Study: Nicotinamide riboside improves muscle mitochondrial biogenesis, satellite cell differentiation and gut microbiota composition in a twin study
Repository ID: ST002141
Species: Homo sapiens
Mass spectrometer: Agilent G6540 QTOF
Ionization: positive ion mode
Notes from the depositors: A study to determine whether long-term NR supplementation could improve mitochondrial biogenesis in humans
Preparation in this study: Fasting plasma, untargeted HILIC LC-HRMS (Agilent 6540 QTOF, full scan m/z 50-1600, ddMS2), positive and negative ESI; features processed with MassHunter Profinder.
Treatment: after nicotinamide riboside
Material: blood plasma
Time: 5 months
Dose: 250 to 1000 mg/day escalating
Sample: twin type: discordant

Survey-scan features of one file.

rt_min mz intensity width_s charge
3.21 439.382 1.5e3 21 -
3.21 239.150 7.6e2 24 -
3.21 378.323 6.1e2 7 -
3.21 365.343 5.2e2 10 -
3.21 90.935 5.0e2 29 -
3.21 410.350 4.3e2 6 -
3.22 139.050 5.5e2 18 -
3.22 679.514 4.4e2 6 -
3.23 428.334 5.4e2 4 -
3.23 347.315 4.5e2 20 -
3.23 153.138 4.2e2 5 -
3.24 364.341 1.9e3 45 -
3.25 336.313 1.1e3 16 -
3.26 422.304 1.0e3 4 -
3.26 701.408 9.0e2 7 1
3.26 409.372 7.7e2 7 -
3.26 266.152 5.9e2 10 -
3.27 358.834 1.2e3 2 -
3.27 274.873 9.4e2 3 -
3.27 142.087 6.3e2 5 -
3.27 230.188 6.2e2 6 -
3.27 392.292 4.0e2 4 -
3.28 376.297 8.9e2 4 -
3.28 694.682 6.9e2 2 -
3.28 948.561 5.4e2 3 -
3.28 946.560 4.8e2 2 -
3.29 1004.512 7.0e2 6 -
3.29 603.520 6.0e2 2 -
3.29 265.130 3.7e2 5 -
3.30 1382.338 1.3e3 6 -
3.30 385.270 1.1e3 4 -
3.30 1131.457 1.1e3 6 -
3.30 966.530 9.7e2 7 -
3.30 798.611 9.4e2 7 -
3.30 546.726 8.9e2 7 -
3.30 1388.335 5.0e2 6 -
3.30 1472.290 4.8e2 5 -
3.30 1256.406 4.7e2 4 -
3.30 797.613 4.2e2 7 -
3.30 1509.273 4.2e2 4 1
3.31 1134.451 1.4e3 6 -
3.31 1050.493 1.3e3 6 1
3.31 517.347 1.2e3 6 1
3.31 1466.299 1.0e3 6 1
3.31 1550.258 8.3e2 6 1
3.31 1594.239 6.2e2 5 -
3.31 605.398 4.6e2 9 -
3.31 1091.473 4.6e2 6 -
3.31 1136.449 4.6e2 6 -
3.31 968.528 4.2e2 5 -
3.31 1131.956 3.8e2 5 -
3.32 1468.298 1.7e3 6 1
3.32 371.255 1.7e3 9 -
3.32 401.266 9.2e2 9 -
3.32 1385.337 8.4e2 6 1
3.32 1173.433 8.2e2 6 1
3.32 1257.395 7.4e2 6 1
3.32 1426.312 7.0e2 8 1
3.32 923.555 6.5e2 5 -
3.32 416.285 6.1e2 6 -
3.32 838.587 6.0e2 4 -
3.32 233.079 5.5e2 9 -
3.32 1511.270 5.0e2 6 1
3.32 1047.995 4.0e2 4 -
3.32 1215.916 3.9e2 6 -
3.32 1220.418 3.8e2 4 -
3.33 1130.455 1.9e3 7 -
3.33 1214.416 1.6e3 6 1
3.33 1298.377 1.4e3 7 1
3.33 882.571 1.1e3 7 -
3.33 1342.358 9.5e2 6 1
3.33 445.291 9.2e2 9 1
3.33 489.315 8.4e2 8 1
3.33 1383.340 7.4e2 6 -
3.33 1007.504 4.8e2 6 -
3.33 1088.476 4.2e2 5 -
3.33 1510.779 3.9e2 3 2
3.34 376.806 8.9e2 7 -
3.34 714.648 8.7e2 7 -
3.34 294.843 6.9e2 5 -
3.34 630.683 6.4e2 6 -
3.34 635.410 5.9e2 6 -
3.34 1008.510 5.7e2 3 -
3.34 357.237 5.6e2 9 -
3.34 1471.303 4.8e2 5 -
3.34 548.360 4.4e2 6 -
3.34 1304.373 4.1e2 6 -
3.35 503.332 1.8e3 8 1
3.35 1552.259 1.4e3 6 1
3.35 80.993 1.2e3 10 -
3.35 533.342 1.1e3 7 1
3.35 591.384 1.0e3 8 1
3.35 1089.478 1.0e3 6 1
3.35 1133.452 6.8e2 6 -
3.35 561.373 6.8e2 8 -
3.35 1425.318 6.2e2 5 -
3.35 1595.236 5.5e2 5 -
3.35 630.691 5.2e2 7 -
3.35 1048.995 4.6e2 5 2
3.35 1219.410 4.2e2 5 -
3.35 190.911 4.2e2 6 -
3.35 53.618 4.0e2 2 -
3.36 459.306 1.9e3 9 1
3.36 1006.513 9.0e2 5 -
3.36 462.767 6.4e2 7 -
3.36 196.073 6.0e2 5 -
3.36 679.438 4.1e2 4 -
3.36 126.921 4.1e2 5 -
3.37 473.323 1.4e3 8 -
3.37 547.357 1.3e3 8 -
3.37 429.297 1.2e3 9 -
3.37 577.371 5.5e2 10 -
3.38 156.042 2.0e3 9 -
3.39 189.051 1.0e3 4 -
3.39 262.251 4.2e2 5 -
3.39 213.143 4.2e2 5 -
3.39 277.101 3.7e2 7 -
3.40 195.186 5.3e2 7 -
3.40 466.293 5.2e2 10 -
3.40 111.092 4.0e2 3 -
3.41 194.117 1.9e3 4 -
3.41 857.574 1.5e3 2 -
3.41 903.425 1.2e3 3 -
3.41 882.496 1.2e3 4 -
3.41 901.428 1.1e3 5 -
3.41 924.357 8.6e2 4 -
3.41 941.291 7.6e2 4 -
3.41 636.413 7.5e2 6 -
3.41 962.223 5.6e2 5 -
3.41 199.125 4.9e2 5 -
3.41 377.324 4.8e2 6 -
3.41 918.370 4.0e2 4 -
3.41 970.213 3.7e2 4 -
3.42 376.297 2.1e3 4 -
3.42 1004.078 1.7e3 3 -
3.42 1010.067 1.7e3 4 -
3.42 840.638 1.5e3 2 -
3.42 817.710 1.3e3 2 -
3.42 158.117 1.3e3 5 -
3.42 55.990 1.2e3 2 -
3.42 1012.067 1.2e3 4 -
3.42 861.567 1.2e3 2 -
3.42 922.359 1.1e3 4 -
3.42 884.496 1.0e3 2 -
3.42 284.294 1.0e3 5 -
3.42 151.095 9.6e2 4 -
3.42 987.143 9.6e2 4 -
3.42 945.285 9.2e2 4 -
3.42 989.141 8.6e2 4 -
3.42 968.211 8.4e2 4 -
3.42 1002.083 8.3e2 4 -
3.42 798.780 8.2e2 2 -
3.42 395.355 8.1e2 4 -
3.42 796.781 7.8e2 2 -
3.42 985.147 7.7e2 4 -
3.42 964.213 7.7e2 4 -
3.42 943.287 7.7e2 4 -
3.42 947.283 7.5e2 4 -
3.42 899.429 7.4e2 3 -
3.42 786.276 7.2e2 2 -
3.42 522.179 7.1e2 2 -
3.42 228.195 7.0e2 4 -
3.42 712.345 6.7e2 4 -
3.42 926.349 6.6e2 4 -
3.42 876.503 6.5e2 2 -
3.42 1229.870 6.3e2 2 -
3.42 794.787 5.9e2 2 -
3.42 905.427 5.8e2 7 -
3.42 991.135 5.1e2 4 -
3.42 983.151 5.0e2 4 -
3.42 907.422 4.4e2 4 -
3.42 199.128 4.2e2 9 -
3.42 213.195 3.8e2 4 -
3.43 410.623 1.4e3 12 -
3.43 488.549 1.4e3 4 -
3.43 116.891 1.3e3 6 -
3.43 708.350 1.3e3 3 -
3.43 560.485 1.3e3 5 -
3.43 558.487 1.1e3 5 -
3.43 350.325 1.0e3 6 -
3.43 340.686 1.0e3 7 -
3.43 784.278 9.6e2 3 -
3.43 836.650 8.8e2 4 -
3.43 782.284 8.3e2 3 -
3.43 414.617 7.9e2 5 -
3.43 632.419 7.8e2 4 -
3.43 638.411 7.5e2 4 -
3.43 189.057 6.9e2 3 -
3.43 482.560 6.5e2 9 -
3.43 469.390 6.0e2 3 -
3.43 166.087 5.6e2 2 -
3.43 409.370 4.4e2 5 -
3.43 780.285 4.3e2 3 -
3.43 453.394 3.7e2 4 -
3.44 264.756 2.1e3 4 -
3.44 334.693 1.9e3 12 -
3.44 484.555 1.6e3 6 -
3.44 486.553 1.4e3 7 -
3.44 710.347 1.0e3 4 -
3.44 562.482 9.6e2 6 -
